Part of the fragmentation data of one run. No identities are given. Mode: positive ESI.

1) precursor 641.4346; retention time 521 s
<81.032, 41>,
<117.091, 63>,
<157.102, 92>,
<186.120, 46>,
<196.107, 45>,
<210.076, 54>,
<236.096, 54>,
<240.271, 43>,
<247.126, 41>,
<265.274, 51>,
<283.268, 65>,
<288.197, 47>,
<357.207, 60>,
<359.296, 43>,
<366.147, 49>,
<505.333, 46>,
<631.037, 56>,
<641.433, 1000>

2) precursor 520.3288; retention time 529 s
<123.038, 34>,
<210.077, 487>,
<211.081, 187>,
<212.092, 149>,
<213.097, 61>,
<226.068, 50>,
<236.093, 107>,
<238.099, 41>,
<249.096, 35>,
<250.113, 88>,
<260.163, 157>,
<277.215, 78>,
<309.243, 42>,
<453.265, 32>,
<463.261, 86>,
<506.316, 36>,
<518.334, 32>,
<520.329, 1000>

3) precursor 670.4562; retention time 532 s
<81.031, 22>,
<137.056, 23>,
<157.082, 22>,
<157.100, 24>,
<232.072, 32>,
<244.165, 22>,
<283.266, 58>,
<311.295, 36>,
<312.291, 30>,
<352.220, 24>,
<358.336, 23>,
<366.187, 23>,
<389.256, 24>,
<441.146, 25>,
<563.367, 54>,
<574.392, 23>,
<668.487, 22>,
<670.454, 1000>

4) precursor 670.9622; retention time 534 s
<89.034, 26>,
<104.991, 27>,
<139.112, 23>,
<165.050, 25>,
<184.887, 25>,
<210.080, 27>,
<220.084, 76>,
<289.201, 24>,
<311.296, 39>,
<313.205, 23>,
<361.214, 24>,
<388.248, 56>,
<399.258, 27>,
<422.254, 35>,
<661.258, 31>,
<668.624, 52>,
<669.418, 25>,
<670.957, 1000>

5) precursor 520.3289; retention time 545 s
<182.085, 38>,
<193.158, 31>,
<197.071, 102>,
<210.078, 426>,
<211.084, 141>,
<212.093, 182>,
<213.095, 46>,
<236.093, 149>,
<237.095, 50>,
<250.109, 87>,
<251.120, 62>,
<277.216, 118>,
<309.246, 88>,
<463.261, 123>,
<464.257, 55>,
<505.310, 63>,
<506.312, 75>,
<520.329, 1000>

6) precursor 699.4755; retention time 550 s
<89.060, 22>,
<117.089, 24>,
<137.130, 21>,
<179.104, 28>,
<184.076, 34>,
<197.078, 22>,
<210.078, 21>,
<227.125, 23>,
<232.060, 26>,
<376.214, 21>,
<377.235, 22>,
<505.307, 22>,
<505.339, 27>,
<507.363, 26>,
<563.371, 27>,
<582.294, 22>,
<642.283, 21>,
<699.477, 1000>

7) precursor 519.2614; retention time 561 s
<95.084, 68>,
<107.049, 42>,
<133.104, 28>,
<137.100, 35>,
<159.067, 35>,
<210.078, 89>,
<236.097, 40>,
<250.015, 37>,
<250.112, 35>,
<260.166, 39>,
<307.180, 31>,
<364.183, 35>,
<458.279, 31>,
<462.312, 35>,
<479.258, 57>,
<480.274, 74>,
<517.433, 38>,
<519.261, 1000>

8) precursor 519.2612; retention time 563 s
<136.061, 33>,
<146.059, 35>,
<147.025, 34>,
<153.127, 51>,
<182.084, 43>,
<209.105, 39>,
<210.076, 133>,
<210.103, 33>,
<211.081, 59>,
<254.046, 37>,
<257.079, 39>,
<260.163, 88>,
<277.222, 52>,
<307.183, 48>,
<310.223, 35>,
<364.182, 54>,
<517.385, 69>,
<519.261, 1000>

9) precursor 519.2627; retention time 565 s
<101.070, 33>,
<137.097, 27>,
<177.127, 31>,
<206.131, 28>,
<236.117, 28>,
<251.119, 30>,
<255.117, 28>,
<260.164, 137>,
<261.169, 39>,
<265.259, 29>,
<307.177, 38>,
<332.154, 29>,
<363.175, 28>,
<364.173, 41>,
<383.209, 27>,
<463.304, 46>,
<517.364, 67>,
<519.262, 1000>

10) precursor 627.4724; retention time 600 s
<102.054, 86>,
<127.083, 28>,
<196.132, 37>,
<233.188, 206>,
<260.164, 32>,
<308.257, 1000>,
<309.261, 240>,
<310.259, 24>,
<334.240, 19>,
<377.277, 342>,
<378.284, 59>,
<515.352, 21>,
<525.894, 78>,
<526.895, 66>,
<543.906, 25>,
<544.916, 38>,
<561.915, 23>,
<627.473, 419>

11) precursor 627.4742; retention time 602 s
<102.054, 53>,
<127.086, 19>,
<196.131, 33>,
<233.189, 156>,
<234.194, 23>,
<308.257, 1000>,
<309.262, 203>,
<310.265, 24>,
<334.231, 17>,
<377.279, 459>,
<378.284, 71>,
<379.287, 20>,
<515.352, 25>,
<525.897, 49>,
<526.901, 26>,
<543.909, 14>,
<544.909, 15>,
<627.472, 376>

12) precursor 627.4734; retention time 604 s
<102.057, 95>,
<177.127, 44>,
<233.191, 77>,
<234.193, 46>,
<260.166, 77>,
<286.185, 46>,
<308.257, 1000>,
<309.262, 245>,
<355.922, 45>,
<377.281, 388>,
<378.285, 181>,
<525.896, 201>,
<526.894, 90>,
<543.914, 83>,
<544.914, 82>,
<545.403, 52>,
<625.430, 54>,
<627.474, 399>

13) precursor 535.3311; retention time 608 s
<98.879, 43>,
<251.047, 167>,
<282.278, 188>,
<283.285, 34>,
<299.304, 81>,
<307.109, 371>,
<308.111, 84>,
<363.171, 1000>,
<364.175, 308>,
<419.234, 378>,
<420.237, 63>,
<441.211, 45>,
<457.346, 35>,
<475.300, 121>,
<476.301, 42>,
<495.262, 41>,
<497.282, 313>,
<533.419, 53>

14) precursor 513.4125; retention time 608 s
<123.040, 11>,
<178.096, 9>,
<211.093, 12>,
<251.044, 22>,
<252.043, 11>,
<258.148, 177>,
<259.152, 38>,
<262.170, 9>,
<274.143, 11>,
<276.162, 36>,
<307.111, 28>,
<363.174, 79>,
<366.768, 10>,
<419.234, 36>,
<427.205, 9>,
<441.272, 9>,
<511.397, 56>,
<513.411, 1000>

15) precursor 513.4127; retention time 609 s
<123.115, 11>,
<132.044, 14>,
<211.087, 13>,
<251.045, 18>,
<256.136, 15>,
<258.148, 247>,
<259.151, 36>,
<276.161, 42>,
<277.167, 14>,
<307.107, 61>,
<363.172, 60>,
<364.179, 21>,
<417.220, 11>,
<419.234, 23>,
<420.236, 11>,
<458.290, 9>,
<511.401, 33>,
<513.412, 1000>

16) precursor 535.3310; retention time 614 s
<147.117, 27>,
<251.046, 218>,
<252.044, 22>,
<282.280, 115>,
<299.305, 34>,
<307.107, 544>,
<308.113, 96>,
<325.123, 17>,
<363.171, 1000>,
<364.174, 223>,
<419.234, 273>,
<420.239, 94>,
<441.217, 37>,
<457.355, 38>,
<475.298, 78>,
<476.300, 25>,
<497.279, 340>,
<498.284, 89>

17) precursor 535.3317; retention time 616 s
<251.046, 123>,
<252.051, 46>,
<281.298, 22>,
<282.280, 96>,
<299.309, 22>,
<307.108, 521>,
<308.113, 107>,
<363.171, 1000>,
<364.177, 189>,
<365.177, 36>,
<419.234, 355>,
<420.238, 119>,
<421.246, 18>,
<441.216, 45>,
<475.297, 86>,
<476.297, 35>,
<497.280, 267>,
<498.285, 69>

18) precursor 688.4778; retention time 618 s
<171.103, 34>,
<205.196, 30>,
<210.075, 36>,
<215.124, 47>,
<251.087, 45>,
<260.163, 41>,
<306.136, 43>,
<308.149, 125>,
<308.174, 30>,
<309.153, 60>,
<332.154, 38>,
<514.324, 30>,
<516.326, 69>,
<576.350, 79>,
<627.968, 29>,
<628.459, 125>,
<686.461, 126>,
<688.477, 1000>

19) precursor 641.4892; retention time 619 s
<102.054, 286>,
<103.058, 64>,
<152.067, 66>,
<165.048, 48>,
<177.127, 59>,
<192.102, 44>,
<218.113, 50>,
<233.189, 1000>,
<234.194, 245>,
<260.162, 76>,
<264.123, 120>,
<334.238, 283>,
<335.235, 43>,
<391.296, 404>,
<540.438, 44>,
<639.405, 48>,
<639.947, 46>,
<641.487, 367>

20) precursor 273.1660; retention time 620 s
<129.067, 75>,
<148.087, 68>,
<159.069, 55>,
<162.047, 59>,
<175.061, 198>,
<176.068, 57>,
<177.127, 54>,
<186.049, 83>,
<188.070, 91>,
<192.078, 54>,
<200.111, 55>,
<213.078, 72>,
<232.062, 88>,
<273.167, 1000>

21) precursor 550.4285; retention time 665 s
<101.070, 46>,
<121.100, 43>,
<133.091, 50>,
<134.035, 45>,
<171.115, 41>,
<184.069, 69>,
<221.087, 57>,
<240.145, 50>,
<251.124, 43>,
<260.163, 41>,
<265.097, 43>,
<268.167, 1000>,
<268.199, 76>,
<269.145, 42>,
<269.171, 288>,
<270.184, 73>,
<345.159, 44>,
<537.766, 44>

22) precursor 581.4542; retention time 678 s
<116.106, 34>,
<139.037, 57>,
<167.019, 62>,
<168.073, 35>,
<260.165, 54>,
<288.193, 46>,
<295.152, 36>,
<301.214, 1000>,
<302.217, 227>,
<489.284, 37>,
<525.897, 57>,
<530.374, 47>,
<543.907, 68>,
<579.294, 40>,
<579.365, 71>,
<579.449, 51>,
<579.497, 164>,
<581.454, 183>

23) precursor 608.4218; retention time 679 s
<83.086, 21>,
<113.021, 20>,
<169.048, 20>,
<177.085, 21>,
<303.234, 20>,
<314.918, 23>,
<328.911, 25>,
<435.343, 25>,
<460.892, 22>,
<524.902, 25>,
<525.897, 314>,
<526.900, 124>,
<527.898, 75>,
<529.889, 66>,
<543.910, 58>,
<544.910, 42>,
<545.922, 35>,
<608.422, 1000>

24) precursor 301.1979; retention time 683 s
<117.072, 129>,
<133.104, 52>,
<137.058, 65>,
<159.067, 57>,
<167.087, 52>,
<175.064, 168>,
<210.080, 65>,
<301.199, 1000>

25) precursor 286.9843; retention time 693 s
<83.087, 120>,
<146.059, 368>,
<153.100, 144>,
<156.113, 115>,
<159.070, 221>,
<175.043, 133>,
<175.062, 1000>,
<186.057, 280>,
<187.060, 205>,
<188.071, 377>,
<189.075, 181>,
<195.090, 90>,
<224.106, 86>,
<271.171, 88>,
<285.227, 113>

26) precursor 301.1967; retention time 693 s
<240.235, 58>,
<284.167, 89>,
<301.198, 1000>

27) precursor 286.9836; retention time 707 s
<132.043, 104>,
<137.028, 121>,
<146.060, 381>,
<147.064, 148>,
<174.055, 148>,
<175.061, 1000>,
<176.067, 182>,
<186.053, 487>,
<187.055, 150>,
<188.066, 246>,
<202.075, 95>,
<210.081, 172>,
<240.235, 233>,
<244.167, 89>,
<244.263, 85>,
<268.097, 100>,
<285.334, 83>

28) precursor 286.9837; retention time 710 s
<134.066, 171>,
<146.058, 216>,
<147.068, 134>,
<174.052, 197>,
<175.061, 1000>,
<176.065, 213>,
<186.053, 197>,
<188.071, 255>,
<189.069, 113>,
<202.084, 108>,
<215.093, 111>,
<244.168, 103>,
<285.130, 100>

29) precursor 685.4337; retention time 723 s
<388.217, 11>,
<685.436, 1000>

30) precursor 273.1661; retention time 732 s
<129.056, 53>,
<159.068, 88>,
<175.063, 62>,
<192.143, 53>,
<195.054, 53>,
<232.059, 265>,
<233.067, 70>,
<273.166, 1000>

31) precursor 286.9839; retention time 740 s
<80.025, 252>,
<108.083, 181>,
<123.040, 126>,
<146.067, 186>,
<175.063, 943>,
<186.055, 1000>,
<187.054, 304>,
<188.067, 332>,
<189.074, 143>,
<198.088, 132>,
<200.064, 149>,
<203.089, 178>,
<210.080, 215>,
<244.133, 135>,
<244.171, 206>,
<266.034, 140>,
<285.165, 132>,
<285.297, 158>

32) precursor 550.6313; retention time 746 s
<137.056, 16>,
<138.064, 16>,
<141.092, 15>,
<157.044, 15>,
<179.104, 15>,
<224.086, 15>,
<249.107, 18>,
<254.054, 19>,
<285.138, 16>,
<288.195, 240>,
<289.196, 73>,
<298.350, 51>,
<314.215, 33>,
<367.236, 15>,
<419.319, 21>,
<445.246, 23>,
<505.353, 17>,
<550.629, 1000>

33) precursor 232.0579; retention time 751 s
<100.073, 116>,
<128.104, 89>,
<131.057, 72>,
<135.001, 57>,
<144.989, 167>,
<174.013, 64>,
<175.063, 59>,
<190.094, 94>,
<232.058, 1000>

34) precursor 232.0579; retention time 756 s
<100.075, 58>,
<126.091, 29>,
<128.106, 58>,
<144.991, 195>,
<146.984, 32>,
<176.067, 30>,
<214.119, 32>,
<232.058, 1000>

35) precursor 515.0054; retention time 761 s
<104.991, 574>,
<105.995, 14>,
<186.993, 1000>,
<187.998, 59>,
<210.047, 17>,
<268.996, 477>,
<269.999, 39>

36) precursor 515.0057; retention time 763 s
<104.991, 567>,
<105.996, 21>,
<186.993, 1000>,
<187.997, 56>,
<210.049, 14>,
<268.996, 523>,
<270.000, 27>

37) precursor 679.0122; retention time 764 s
<104.991, 105>,
<176.061, 14>,
<186.993, 447>,
<187.997, 25>,
<210.049, 29>,
<228.979, 11>,
<268.997, 1000>,
<270.001, 49>,
<271.001, 18>,
<350.999, 63>,
<352.005, 15>,
<374.054, 11>,
<433.003, 122>,
<434.006, 16>,
<515.005, 17>

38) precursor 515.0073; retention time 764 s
<104.992, 497>,
<105.994, 14>,
<186.994, 1000>,
<187.998, 45>,
<268.997, 447>,
<270.001, 40>

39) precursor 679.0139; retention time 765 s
<104.992, 115>,
<176.066, 17>,
<186.994, 449>,
<187.997, 29>,
<210.049, 25>,
<268.997, 1000>,
<270.002, 91>,
<271.001, 25>,
<351.002, 47>,
<433.004, 149>,
<434.005, 12>,
<515.010, 22>

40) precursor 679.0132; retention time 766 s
<104.991, 151>,
<134.018, 11>,
<162.055, 10>,
<176.065, 16>,
<186.995, 548>,
<187.996, 12>,
<202.967, 15>,
<210.047, 18>,
<228.980, 19>,
<268.997, 1000>,
<270.000, 93>,
<271.002, 14>,
<298.023, 10>,
<351.002, 72>,
<433.004, 152>,
<434.008, 11>,
<515.011, 32>

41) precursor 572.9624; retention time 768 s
<80.947, 39>,
<104.991, 450>,
<162.948, 91>,
<164.008, 33>,
<164.028, 149>,
<176.066, 38>,
<186.993, 1000>,
<187.997, 73>,
<228.979, 53>,
<244.951, 516>,
<245.955, 44>,
<246.031, 50>,
<246.946, 153>,
<249.008, 40>,
<268.996, 832>,
<316.015, 33>,
<326.051, 56>,
<408.959, 44>

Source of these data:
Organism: Pseudomonas aeruginosa
MS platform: impact
Sample: time: 72 h; setting: static 24-well plate, 37 C; porcine gastric mucin % w/v: 2; strain: PAO1; medium: SDSU artificial sputum medium
Study: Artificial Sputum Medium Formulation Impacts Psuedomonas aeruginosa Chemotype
